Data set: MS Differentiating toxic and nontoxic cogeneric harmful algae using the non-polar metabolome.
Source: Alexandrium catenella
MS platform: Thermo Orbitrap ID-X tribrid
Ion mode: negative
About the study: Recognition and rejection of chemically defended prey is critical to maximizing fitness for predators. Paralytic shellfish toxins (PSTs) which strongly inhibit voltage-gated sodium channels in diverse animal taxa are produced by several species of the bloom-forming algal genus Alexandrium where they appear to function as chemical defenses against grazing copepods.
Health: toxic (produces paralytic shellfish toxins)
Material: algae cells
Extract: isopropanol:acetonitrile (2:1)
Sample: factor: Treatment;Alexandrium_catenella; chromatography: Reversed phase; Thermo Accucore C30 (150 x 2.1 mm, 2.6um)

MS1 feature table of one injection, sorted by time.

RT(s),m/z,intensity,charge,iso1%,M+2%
337,677.479,7.1e4,-,-,-
337,1179.958,2.6e5,1,98,42
337,797.579,1.6e5,1,46,-
337,259.002,1.4e5,-,-,-
337,1178.961,9.0e4,-,-,-
337,273.017,7.9e4,-,-,-
337,401.005,7.5e4,-,-,-
337,326.988,6.9e4,-,-,-
338,341.004,1.7e5,-,-,-
338,451.039,8.5e4,-,-,-
338,467.014,7.9e4,-,-,-
338,551.033,7.5e4,-,-,-
338,525.465,7.2e4,-,-,-
338,1010.648,6.9e4,-,-,-
338,1088.664,1.6e5,1,74,-
338,795.563,1.6e5,1,49,-
338,1012.574,9.8e4,-,-,-
338,773.620,8.0e4,-,-,-
339,593.487,1.8e5,1,36,-
339,942.660,1.6e5,1,47,-
339,397.889,1.1e5,-,-,-
339,1353.831,9.6e4,1,78,-
339,1156.651,8.0e4,1,66,-
339,1177.981,7.7e4,-,-,-
339,970.563,3.4e5,1,67,19
339,805.620,2.5e5,1,47,-
339,998.550,2.1e5,1,76,28
339,986.558,2.0e5,-,-,-
339,1121.695,1.4e5,1,77,-
339,1100.547,9.8e4,1,66,-
339,242.987,9.1e4,-,-,-
339,351.008,8.6e4,-,-,-
339,1753.462,8.4e4,1,51,-
339,226.995,8.4e4,-,-,-
339,541.449,7.5e4,-,-,-
339,619.019,7.1e4,-,-,-
340,1231.973,4.4e5,1,75,38
340,495.443,4.2e5,1,30,-
340,1204.977,2.4e5,-,-,-
340,601.460,1.4e5,1,38,-
340,1230.976,1.2e5,-,-,-
340,987.490,1.2e5,1,76,-
340,1011.571,1.2e5,-,-,-
340,703.494,1.1e5,-,-,-
340,847.538,1.1e5,1,55,-
340,1047.548,1.0e5,1,54,-
340,681.531,1.0e5,1,55,-
340,1086.784,1.0e5,-,-,-
340,465.018,8.4e4,-,-,-
340,501.036,8.2e4,-,-,-
340,241.218,7.5e4,-,-,-
340,1726.461,7.1e4,1,96,-
340,1079.684,7.0e4,1,83,-
340,683.491,6.9e4,-,-,-
341,293.176,3.3e5,1,26,-
341,981.524,1.7e5,1,85,-
341,975.945,1.7e5,1,63,-
341,727.507,1.3e5,1,37,-
341,1061.623,1.0e5,1,82,-
341,180.973,9.4e4,-,-,-
341,702.498,7.9e4,-,-,-
341,745.578,2.7e5,1,54,-
341,971.666,1.9e5,1,59,-
341,781.543,1.5e5,1,45,-
341,1161.820,1.5e5,1,99,-
341,737.536,1.3e5,1,74,-
341,945.650,1.0e5,1,82,-
341,1018.530,9.7e4,1,76,-
341,1091.992,8.9e4,-,-,-
341,969.561,8.3e4,-,-,-
341,809.594,7.2e4,-,-,-
341,485.005,7.1e4,-,-,-
342,639.477,2.2e5,1,48,-
342,542.492,1.4e5,-,-,-
342,316.948,9.6e4,-,-,-
342,518.473,9.6e4,-,-,-
342,993.560,9.0e4,1,81,-
342,1087.787,8.8e4,-,-,-
342,547.022,8.2e4,-,-,-
342,1251.308,8.1e4,1,64,-
342,1247.310,2.1e5,1,108,103
342,1491.062,1.9e5,1,53,-
342,1490.058,1.3e5,-,-,-
342,949.498,1.2e5,1,50,-
342,595.541,1.2e5,1,58,-
342,1113.654,1.1e5,-,-,-
342,965.676,1.1e5,-,-,-
342,665.409,8.7e4,-,-,-
342,564.408,8.1e4,-,-,-
342,368.999,7.9e4,-,-,-
343,565.405,1.5e5,-,-,-
343,1550.033,1.5e5,1,88,-
343,722.487,1.3e5,-,-,-
343,591.404,1.2e5,-,-,-
343,468.993,6.8e4,-,-,-
343,497.025,8.7e4,-,-,-
343,300.992,8.7e4,-,-,-
344,1832.052,3.5e5,-,-,-
344,883.577,1.5e5,-,-,-
344,769.474,7.6e4,-,-,-
344,848.348,3.2e5,1,43,-
344,1081.559,1.4e5,-,-,-
344,961.496,1.4e5,1,73,-
344,929.568,9.7e4,-,-,-
345,1000.529,3.4e5,1,90,31
345,1038.546,1.2e5,-,-,-
345,1755.135,8.8e4,-,-,-
346,1897.087,2.7e5,-,-,-
346,1673.918,1.2e5,1,114,-
346,1114.501,7.7e4,1,73,-
346,1179.554,1.2e5,-,-,-
346,1058.507,1.1e5,-,-,-
346,1133.472,1.0e5,-,-,-
346,905.651,9.8e4,-,-,-
346,992.375,9.6e4,-,-,-
346,1148.549,8.6e4,-,-,-
346,1231.716,8.0e4,1,120,-
346,993.391,7.7e4,-,-,-
346,1320.917,7.5e4,-,-,-
347,1095.523,2.5e5,1,55,-
347,173.435,2.4e5,-,-,-
347,200.859,1.7e5,-,-,-
347,1055.532,1.6e5,-,-,-
347,982.529,1.3e5,-,-,-
347,1027.530,1.3e5,1,80,-
347,977.516,1.1e5,-,-,-
347,974.818,1.1e5,-,-,-
347,1039.549,1.0e5,-,-,-
347,1229.549,9.8e4,-,-,-
347,1134.534,9.4e4,-,-,-
347,440.998,8.8e4,-,-,-
347,1898.089,2.7e5,1,66,49
347,1896.084,2.4e5,-,-,-
347,1990.069,1.8e5,1,99,-
347,1930.097,1.5e5,-,-,-
347,212.911,1.4e5,-,-,-
347,1083.465,1.2e5,1,83,-
347,1781.153,1.0e5,-,-,-
347,628.552,9.8e4,-,-,-
347,975.808,9.1e4,-,-,-
348,1119.515,4.1e5,1,68,27
348,1115.540,1.5e5,-,-,-
348,955.583,1.4e5,-,-,-
348,173.436,1.3e5,-,-,-
348,1147.546,9.3e4,-,-,-
348,1197.543,7.8e4,-,-,-
348,827.514,7.8e4,-,-,-
348,931.667,7.5e4,-,-,-
348,1132.470,7.1e4,-,-,-
348,1165.537,7.1e4,-,-,-
348,969.525,2.2e5,1,81,-
348,1133.531,1.3e5,-,-,-
348,1071.520,1.3e5,1,62,-
348,1057.504,1.3e5,-,-,-
348,1187.502,1.1e5,1,91,-
348,1041.499,9.0e4,-,-,-
349,909.593,2.2e5,1,77,-
349,1080.557,1.9e5,-,-,-
349,1909.062,1.7e5,1,91,55
349,1083.535,1.3e5,1,100,-
349,300.992,1.1e5,-,-,-
349,1238.644,1.0e5,-,-,-
349,1180.556,9.0e4,-,-,-
349,610.541,3.4e5,1,47,-
349,988.710,1.9e5,1,50,-
349,825.531,9.8e4,-,-,-
349,757.543,8.6e4,-,-,-
349,825.604,8.3e4,-,-,-
349,218.989,7.7e4,-,-,-
350,1906.048,9.9e4,1,143,-
350,724.519,9.8e4,-,-,-
350,844.595,7.2e4,-,-,-
350,678.529,7.1e4,-,-,-
350,1566.968,7.0e4,-,-,-
351,749.499,3.8e5,1,41,-
351,748.503,9.7e4,-,-,-
351,577.011,6.8e4,-,-,-
351,368.999,6.8e4,-,-,-
352,967.509,4.2e5,1,85,13
352,1020.677,1.4e5,1,79,-
352,801.574,1.1e5,1,57,-
352,385.010,7.6e4,-,-,-
352,921.503,3.0e5,1,69,20
352,1957.071,1.2e5,1,82,73
353,987.561,2.0e5,1,41,-
353,680.515,9.3e4,-,-,-
353,230.986,7.0e4,-,-,-
354,1662.872,1.5e5,1,142,83
354,1086.518,8.8e4,1,67,-
354,953.530,7.2e4,-,-,-
354,159.975,3.2e5,-,-,-
354,999.697,2.0e5,1,64,27
354,156.981,1.3e5,-,-,-
354,1053.533,1.2e5,-,-,-
354,1303.816,8.3e4,1,61,-
354,397.889,8.1e4,-,-,-
354,1396.766,7.2e4,1,72,-
355,244.986,7.7e4,-,-,-
355,280.983,7.3e4,-,-,-
355,463.002,7.2e4,-,-,-
356,1002.535,2.9e5,1,70,22
356,811.594,2.2e5,1,41,-
356,707.527,2.0e5,1,47,-
356,351.008,1.0e5,-,-,-
356,775.515,8.4e4,-,-,-
356,563.032,7.4e4,-,-,-
357,1368.731,2.3e5,1,79,36
357,912.504,1.4e5,1,41,-
357,883.524,1.3e5,1,76,-
357,1100.799,1.3e5,1,65,-
357,672.870,1.3e5,2,43,-
357,204.989,1.2e5,-,-,-
357,1382.749,9.1e4,1,88,-
357,336.993,7.1e4,-,-,-
357,356.998,7.0e4,-,-,-
357,997.555,4.3e5,1,82,25
358,551.033,8.0e4,-,-,-
358,254.987,6.9e4,-,-,-
358,1025.713,1.0e5,1,59,-
359,509.459,1.6e5,-,-,-
359,977.490,1.4e5,1,73,-
359,209.004,8.2e4,-,-,-
359,1247.745,1.9e5,1,87,35
359,1071.682,1.6e5,1,67,30
359,368.999,7.8e4,-,-,-
359,319.002,7.0e4,-,-,-
360,192.989,1.2e5,-,-,-
360,300.992,1.0e5,-,-,-
360,735.578,8.4e4,-,-,-
360,326.988,7.7e4,-,-,-
361,337.029,1.0e5,-,-,-
361,1000.574,9.2e4,-,-,-
361,437.023,1.3e5,-,-,-
361,320.998,9.8e4,-,-,-
361,401.005,9.0e4,-,-,-
361,351.008,7.2e4,-,-,-
362,1043.683,9.4e4,1,78,-
362,667.515,8.0e4,1,60,-
362,308.998,1.3e5,-,-,-
362,276.992,1.0e5,-,-,-
362,831.636,9.0e4,-,-,-
362,194.989,8.9e4,-,-,-
362,1001.577,8.7e4,-,-,-
362,180.989,7.9e4,-,-,-
363,299.099,2.9e5,-,-,-
363,1063.563,1.1e5,1,88,-
363,452.998,7.2e4,-,-,-
363,452.923,7.2e4,-,-,-
364,316.948,8.5e4,-,-,-
364,315.007,7.4e4,-,-,-
364,387.026,1.2e5,-,-,-
364,465.018,1.0e5,-,-,-
364,415.021,7.3e4,-,-,-
365,1147.713,2.4e5,1,79,30
365,693.531,1.8e5,1,47,-
365,355.019,1.8e5,-,-,-
365,220.984,8.4e4,-,-,-
365,384.935,7.2e4,-,-,-
366,291.008,1.5e5,-,-,-
366,218.989,7.3e4,-,-,-
366,777.565,1.3e5,1,53,-
366,241.011,1.0e5,-,-,-
366,368.999,7.8e4,-,-,-
366,433.048,7.2e4,-,-,-
366,369.035,6.9e4,-,-,-
367,248.961,3.0e5,-,-,-
367,593.082,1.0e5,-,-,-
367,719.547,7.4e4,-,-,-
368,602.528,1.7e5,1,51,33
368,226.995,1.0e5,-,-,-
368,919.631,8.7e4,-,-,-
369,1018.512,2.8e5,1,72,15
369,749.499,1.7e5,1,56,-
369,978.705,6.8e4,1,75,-
369,945.647,2.0e5,-,-,-
369,677.545,2.0e5,1,41,-
369,1579.134,1.9e5,1,87,51
369,681.512,1.6e5,1,45,-
369,1332.851,8.1e4,1,64,-
369,1466.974,7.7e4,-,-,-
369,333.018,7.5e4,-,-,-
369,302.988,7.0e4,-,-,-
370,723.535,2.6e5,1,42,-
370,899.666,1.2e5,-,-,-
370,1241.795,1.0e5,1,74,-
370,1312.941,9.4e4,1,97,-
370,1963.153,8.0e4,1,130,-
370,599.528,7.8e4,-,-,-
371,1147.546,2.4e5,1,94,34
371,1108.589,1.4e5,-,-,-
371,1215.534,7.2e4,1,115,-
371,1499.866,1.4e5,1,82,52
371,1094.573,1.3e5,1,42,-
371,1111.565,1.3e5,1,58,-
371,946.650,1.2e5,1,48,-
371,1331.848,1.1e5,-,-,-
371,1123.555,1.1e5,1,81,-
371,1207.584,9.3e4,1,75,38
371,1063.565,8.4e4,-,-,-
371,611.033,8.3e4,-,-,-
371,1141.530,7.2e4,-,-,-
372,1028.560,3.0e5,1,59,25
372,1576.131,2.5e5,1,104,91
372,1419.751,2.4e5,1,38,-
372,1953.151,1.4e5,1,64,-
372,1161.562,1.4e5,1,85,-
372,1265.673,1.2e5,1,111,70
372,1225.575,1.1e5,-,-,-
372,1193.568,9.6e4,1,40,-
372,1257.581,8.7e4,-,-,-
372,1111.497,8.7e4,-,-,-
372,1069.531,7.7e4,-,-,-
372,1366.980,7.1e4,-,-,-
372,1435.890,7.0e4,-,-,-
372,1099.551,7.0e4,1,83,-
372,1962.149,6.9e4,-,-,-
372,231.932,6.8e4,-,-,-
372,697.879,1.4e5,2,68,-
372,1121.698,1.4e5,1,85,-
372,1143.571,1.2e5,1,87,-
372,1066.578,1.1e5,1,82,-
372,1085.535,9.7e4,-,-,-
372,415.001,9.2e4,-,-,-
372,1055.561,8.7e4,1,85,-
372,1317.805,7.8e4,-,-,-
372,900.669,7.3e4,-,-,-
373,1003.541,2.3e5,1,72,-
373,925.682,2.3e5,1,47,-
373,1109.591,1.1e5,-,-,-
373,1484.876,7.8e4,-,-,-
373,1098.735,7.4e4,-,-,-
373,1418.748,2.5e5,-,-,-
373,883.510,1.6e5,-,-,-
373,173.435,1.6e5,-,-,-
373,927.550,1.1e5,1,75,-
373,975.625,9.8e4,1,44,-
373,513.020,8.2e4,-,-,-
373,1259.750,7.8e4,1,81,-
373,941.674,7.7e4,1,57,-
373,707.527,7.5e4,-,-,-
373,593.042,7.4e4,-,-,-
374,1191.740,1.8e5,1,89,32
374,1848.080,1.6e5,1,125,93
374,935.519,2.1e5,1,77,28
374,1022.692,1.0e5,1,74,-
374,1302.793,9.5e4,1,80,54
375,1266.793,3.9e5,1,65,33
375,1115.669,2.2e5,1,65,20
375,949.495,1.2e5,1,85,-
375,1082.714,9.6e4,1,67,-
375,527.016,7.3e4,-,-,-
376,1321.330,1.8e5,1,112,95
376,391.001,1.4e5,-,-,-
376,803.589,1.4e5,-,-,-
376,695.547,9.0e4,-,-,-
376,1064.664,8.2e4,-,-,-
376,577.031,7.2e4,-,-,-
376,383.014,6.9e4,-,-,-
377,692.340,1.6e5,1,39,-
377,598.541,8.3e4,-,-,-
377,996.676,2.8e5,1,74,26
377,351.008,7.5e4,-,-,-
377,918.660,6.8e4,-,-,-
378,829.605,2.2e5,1,60,-
378,1955.065,1.3e5,-,-,-
379,992.488,2.2e5,1,45,-
379,1123.465,7.4e4,1,100,52
379,1101.468,4.0e5,1,85,49
379,1071.473,2.4e5,1,63,44
379,1945.976,1.8e5,1,148,-
379,977.462,1.7e5,1,81,65
379,1657.033,1.1e5,-,-,-
379,827.514,9.4e4,-,-,-
380,405.017,1.5e5,-,-,-
380,303.007,6.8e4,-,-,-
381,1569.039,2.7e5,1,98,49
381,824.534,7.4e4,-,-,-
381,757.543,3.6e5,1,53,13
381,993.704,1.2e5,1,74,-
382,825.531,2.4e5,1,49,-
382,1481.894,1.9e5,1,108,57
382,756.547,9.7e4,-,-,-
382,318.982,7.5e4,-,-,-
382,1954.063,9.6e4,-,-,-
382,481.030,6.9e4,-,-,-
383,1147.747,2.0e5,1,76,-
383,1956.066,1.5e5,1,69,56
383,1069.757,8.4e4,1,68,-
383,356.998,7.9e4,-,-,-
383,1095.773,7.9e4,-,-,-
383,1572.047,7.2e4,-,-,-
384,1031.439,2.6e5,1,56,83
384,1143.571,8.1e4,-,-,-
384,1348.765,6.9e4,-,-,-
384,1265.671,6.9e4,1,75,-
384,1114.815,2.9e5,1,73,28
384,1071.715,2.5e5,1,91,27
384,851.641,7.1e4,-,-,-
385,1147.546,1.9e5,1,67,-
385,1028.561,1.3e5,1,55,-
